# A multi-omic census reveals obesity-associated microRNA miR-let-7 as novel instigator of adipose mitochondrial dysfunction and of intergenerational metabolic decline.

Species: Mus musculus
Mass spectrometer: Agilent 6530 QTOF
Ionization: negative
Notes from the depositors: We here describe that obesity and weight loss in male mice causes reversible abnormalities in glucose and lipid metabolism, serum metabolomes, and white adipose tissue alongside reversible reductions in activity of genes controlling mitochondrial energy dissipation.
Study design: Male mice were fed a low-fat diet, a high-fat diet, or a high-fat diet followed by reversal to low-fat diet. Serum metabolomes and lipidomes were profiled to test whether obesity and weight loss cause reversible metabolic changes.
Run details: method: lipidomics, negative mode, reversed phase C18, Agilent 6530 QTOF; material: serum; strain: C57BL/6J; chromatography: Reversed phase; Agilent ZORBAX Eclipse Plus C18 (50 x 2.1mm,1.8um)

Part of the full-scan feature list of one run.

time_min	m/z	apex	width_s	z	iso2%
3.80	645.508	3.1e3	5	1	-
3.80	855.503	2.0e3	11	-	-
3.80	227.130	2.0e3	6	-	-
3.80	160.975	1.1e3	14	-	-
3.81	778.515	2.2e3	5	1	-
3.81	794.565	1.4e3	5	-	-
3.82	792.583	2.1e3	4	1	-
3.82	831.504	1.3e3	15	-	-
3.83	456.996	1.6e3	44	-	-
3.83	321.002	1.1e3	36	-	-
3.83	1004.541	1.1e3	8	1	-
3.83	956.976	1.3e3	49	-	-
3.84	389.298	2.4e3	8	-	-
3.84	422.144	1.5e3	7	-	-
3.84	724.448	1.2e3	8	-	-
3.85	415.306	1.4e3	45	-	-
3.86	673.450	1.5e3	9	1	-
3.86	752.473	1.4e3	7	1	-
3.86	834.487	1.1e3	7	-	-
3.87	555.291	1.3e3	6	-	-
3.87	224.026	2.6e3	28	-	-
3.88	856.522	1.1e3	6	-	-
3.89	269.088	1.2e3	10	-	-
3.90	807.502	2.7e3	6	1	25
3.90	602.465	1.6e3	15	2	-
3.90	233.031	1.4e3	6	-	-
3.90	685.394	1.4e3	6	-	-
3.90	195.082	1.3e3	5	-	-
3.90	383.318	1.1e3	24	-	-
3.92	714.502	3.2e3	6	1	-
3.92	657.365	1.2e3	4	-	-
3.92	865.505	1.1e3	11	1	-
3.92	606.367	1.6e3	6	-	-
3.92	621.001	1.5e3	57	-	-
3.92	715.498	1.3e3	10	-	-
3.92	158.938	1.1e3	7	-	-
3.93	130.944	1.8e3	77	-	-
3.94	633.034	1.9e3	22	1	-
3.94	233.030	1.7e3	24	-	-
3.95	762.511	1.7e3	8	1	-
3.96	359.296	2.0e3	6	-	-
3.97	874.588	3.0e3	6	1	-
3.97	627.018	2.9e3	80	-	-
3.97	738.507	2.6e3	9	1	-
3.97	113.073	2.5e3	22	-	-
3.97	283.032	1.5e3	8	-	-
3.99	143.025	2.7e3	2	-	-
3.99	538.998	1.5e3	83	-	-
4.00	709.019	1.7e3	59	-	-
4.01	217.122	1.7e3	3	-	-
4.01	388.030	1.4e3	56	-	-
4.01	901.546	1.3e3	9	1	-
4.02	545.014	3.1e3	81	1	-
4.02	389.292	2.4e3	12	-	-
4.02	643.414	1.7e3	5	-	-
4.02	739.514	1.3e3	7	-	-
4.02	455.013	1.1e3	51	-	-
4.02	197.048	1.5e3	4	-	-
4.02	482.151	1.2e3	13	-	-
4.03	291.008	2.2e3	33	-	-
4.03	655.423	2.1e3	5	-	-
4.03	269.090	1.1e3	3	-	-
4.04	195.082	1.3e3	6	-	-
4.06	627.484	2.4e3	5	-	-
4.06	761.554	2.3e3	6	-	-
4.06	740.521	1.9e3	9	1	-
4.06	763.557	1.9e3	4	-	-
4.06	285.182	1.3e3	9	-	-
4.07	666.470	3.0e3	7	-	-
4.07	234.976	1.2e3	36	-	-
4.07	1082.699	1.1e3	7	1	-
4.07	499.172	3.0e3	74	1	-
4.07	423.146	2.0e3	27	-	-
4.07	997.521	1.9e3	6	1	-
4.08	1079.522	1.5e3	4	1	-
4.08	146.971	1.3e3	4	-	-
4.08	719.492	1.1e3	3	-	-
4.09	358.998	1.2e3	13	-	-
4.10	788.523	2.0e3	8	1	-
4.10	403.122	1.3e3	53	-	-
4.10	378.098	1.2e3	20	-	-
4.10	667.473	1.2e3	7	-	-
4.11	1081.697	2.3e3	6	-	-
4.11	397.227	1.8e3	41	-	-
4.11	311.170	1.5e3	27	-	-
4.11	983.011	1.3e3	64	-	-
4.12	335.294	2.3e3	5	-	-
4.12	277.182	2.1e3	6	-	-
4.12	1015.510	1.5e3	6	-	-
4.12	158.938	1.3e3	23	-	-
4.12	352.215	1.2e3	19	-	-
4.12	646.506	1.1e3	6	1	-
4.12	448.175	1.1e3	16	-	-
4.12	113.072	2.7e3	20	-	-
4.12	1201.495	1.1e3	6	-	-
4.13	61.989	3.2e3	63	-	-
4.13	686.519	2.5e3	6	1	24
4.13	1225.741	1.9e3	7	1	39
4.13	1119.494	1.7e3	6	1	37
4.13	963.517	1.5e3	6	1	-
4.13	1038.493	1.2e3	7	-	-
4.14	1103.528	2.8e3	6	1	34
4.14	918.612	2.3e3	8	1	29
4.14	894.579	1.3e3	7	1	54
4.14	269.087	1.3e3	6	-	-
4.14	1079.682	1.1e3	5	1	-
4.15	397.331	2.2e3	33	-	-
4.15	217.122	1.8e3	3	-	-
4.15	1185.528	1.5e3	6	1	-
4.15	919.612	1.3e3	6	1	-
4.16	239.096	2.7e3	28	-	-
4.16	1037.491	2.2e3	6	-	-
4.16	942.522	1.2e3	4	-	-
4.16	101.003	2.0e3	37	-	-
4.16	202.033	1.1e3	16	-	-
4.16	319.230	1.1e3	23	-	-
4.17	718.545	2.4e3	5	1	-
4.17	197.963	2.2e3	56	-	-
4.17	311.173	1.4e3	4	-	-
4.17	195.087	1.2e3	4	-	-
4.18	684.485	3.0e3	5	-	-
4.18	269.093	1.1e3	10	-	-
4.18	762.562	1.1e3	6	-	-
4.20	819.521	1.2e3	12	1	-
4.21	224.028	2.5e3	3	-	-
4.21	300.010	1.4e3	32	-	-
4.21	1005.579	1.3e3	5	1	-
4.21	809.520	1.4e3	5	1	-
4.21	219.009	1.2e3	8	-	-
4.21	323.296	1.1e3	5	-	-
4.22	461.363	2.2e3	7	-	-
4.22	950.613	1.6e3	7	1	-
4.23	297.270	1.1e3	5	-	-
4.24	209.006	1.5e3	23	-	-
4.24	462.369	1.4e3	7	1	-
4.25	195.084	1.5e3	3	-	-
4.26	1003.619	1.3e3	9	-	-
4.26	239.094	2.9e3	6	-	-
4.26	890.629	1.6e3	8	1	-
4.26	283.032	1.4e3	11	-	-
4.26	269.087	1.3e3	5	-	-
4.26	827.507	1.2e3	6	1	-
4.27	907.534	1.9e3	6	1	-
4.27	1047.560	1.6e3	3	-	-
4.29	942.540	1.6e3	14	1	-
4.29	1129.541	1.2e3	7	1	-
4.29	377.099	1.1e3	3	-	-
4.30	401.136	1.6e3	23	-	-
4.30	779.589	1.6e3	6	1	-
4.30	712.535	1.3e3	9	1	-
4.31	829.566	1.7e3	6	-	-
4.31	495.366	1.6e3	7	-	-
4.31	195.086	1.4e3	4	-	-
4.31	285.182	1.3e3	11	-	-
4.31	234.976	1.2e3	14	-	-
4.31	233.031	1.4e3	11	-	-
4.31	613.481	1.4e3	10	-	-
4.31	769.507	1.2e3	3	-	-
4.31	467.311	1.1e3	12	-	-
4.31	762.534	1.1e3	7	-	-
4.33	224.026	2.8e3	22	-	-
4.33	306.031	1.7e3	4	-	-
4.33	146.975	1.2e3	21	-	-
4.33	830.563	1.1e3	7	-	-
4.34	466.311	2.8e3	11	-	-
4.34	358.998	1.5e3	18	-	-
4.34	769.503	1.3e3	3	1	-
4.35	777.575	2.6e3	7	1	-
4.36	373.010	2.2e3	30	-	-
4.36	325.185	1.2e3	17	-	-
4.36	848.543	1.8e3	10	-	-
4.36	917.546	1.3e3	2	-	-
4.36	219.006	1.2e3	4	-	-
4.36	878.617	1.1e3	6	1	-
4.37	151.000	1.6e3	55	-	-
4.37	401.139	1.3e3	7	-	-
4.37	139.007	1.1e3	3	-	-
4.38	217.122	2.0e3	5	-	-
4.39	181.071	2.0e3	36	-	-
4.39	917.536	1.8e3	6	1	-
4.39	441.256	1.4e3	18	-	-
4.39	171.098	1.2e3	9	-	-
4.39	482.153	1.2e3	7	-	-
4.40	101.934	1.7e3	77	-	-
4.40	621.001	1.4e3	22	-	-
4.41	224.029	2.0e3	4	-	-
4.41	742.536	1.9e3	8	1	-
4.41	867.541	1.3e3	6	1	-
4.41	101.005	1.9e3	12	-	-
4.41	953.539	1.2e3	8	1	-
4.43	721.502	2.1e3	6	1	-
4.44	159.077	1.1e3	6	-	-
4.45	771.529	2.6e3	8	1	-
4.45	393.297	2.2e3	7	-	-
4.45	766.539	1.9e3	12	1	-
4.45	221.007	1.2e3	6	-	-
4.45	158.938	1.2e3	8	-	-
4.46	101.003	2.0e3	13	-	-
4.46	813.543	1.1e3	5	-	-
4.47	551.031	2.7e3	28	-	-
